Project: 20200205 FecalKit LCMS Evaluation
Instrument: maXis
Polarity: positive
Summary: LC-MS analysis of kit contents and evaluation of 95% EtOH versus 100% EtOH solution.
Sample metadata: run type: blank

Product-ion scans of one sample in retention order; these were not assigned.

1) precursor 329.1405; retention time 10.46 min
329.1446 100
327.1662 44
90.9461 42
123.0150 37
327.1305 23
137.0343 21
255.1055 18
183.0435 14
327.3762 11
124.9921 11
158.9434 10
253.0901 10
310.0510 9
268.9967 9
97.0354 9
213.9947 9
121.0362 9
191.0108 8
96.0215 8
160.9967 8
311.0273 8
327.2433 8
151.0617 8
251.1511 8
191.0401 8
207.9823 8
256.1045 8
261.0996 8

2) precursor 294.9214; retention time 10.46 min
90.9465 100
226.9362 62
158.9429 57
293.1255 53
293.1585 46
237.0930 36
235.1141 33
195.0901 28
223.0807 23
179.0460 20
237.1402 17
249.0909 17
221.0942 16
123.0537 15
149.0343 13
85.0729 13
153.0264 12
123.0158 11
254.2800 11
266.1538 11
120.9642 11
165.0689 11
252.9506 10
275.1472 10
221.0225 10
137.0300 10
233.0997 10
293.0332 10

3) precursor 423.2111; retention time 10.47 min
421.2292 100
421.2802 87
421.1928 74
349.1540 60
158.9439 49
216.9040 46
123.0144 45
90.9460 44
137.0332 35
295.1446 34
193.0663 28
221.0264 28
181.0638 26
226.9330 26
218.9005 24
196.9680 24
251.1165 24
293.1208 23
317.1214 22
82.9128 21
347.1671 21
277.1273 21
275.1552 20
357.0496 20
355.2129 20
184.9970 19
335.1653 19
300.1862 19

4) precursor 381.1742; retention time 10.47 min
123.0176 100
379.1668 87
179.0903 46
191.0453 45
137.0340 41
253.0827 40
223.0737 37
233.0998 37
209.0613 34
245.9779 33
311.1353 33
184.0615 32
309.1222 30
248.0879 28
108.0266 27
277.0899 26
307.1354 26
337.1395 25
80.9163 24
263.1116 24
144.9625 24
187.9816 24
265.1250 24
271.1118 24
144.9950 23
190.9575 23
250.0823 23
291.1530 23

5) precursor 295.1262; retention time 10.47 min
158.9402 100
90.9458 61
226.9327 46
123.0169 30
293.1249 23
179.0485 23
195.0813 22
227.0107 21
293.1613 16
123.0424 14
235.1116 13
252.2506 12
115.9371 12
253.0939 12
203.0478 12
237.0954 11
293.0347 11
293.2689 11
179.0821 11
235.0765 11
180.0531 10
234.1747 10
239.0720 10
259.0850 9
80.9165 9
234.2052 9
238.1300 9
293.2125 9

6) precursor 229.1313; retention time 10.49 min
148.0633 100
160.9992 87
189.0945 74
90.9464 62
91.9490 59
175.1281 50
199.8529 39
82.9158 33
155.9712 32
118.9445 29
123.0550 29
184.8711 27
151.9547 23
169.1267 23

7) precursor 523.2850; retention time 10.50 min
521.2581 100
521.3529 100
137.0313 96
298.3349 95
521.1821 91
163.0539 88
270.1328 85
235.1139 80
80.9163 79
191.0070 79
295.1023 76
159.0175 72
270.2988 68
295.1471 68
367.2111 67
259.0718 65
349.1807 64
375.2061 64
291.1401 60
330.9700 60
346.0747 59
350.2564 57
385.1814 56
307.1365 55
261.0767 53
321.2045 53
465.3102 53
520.4500 53
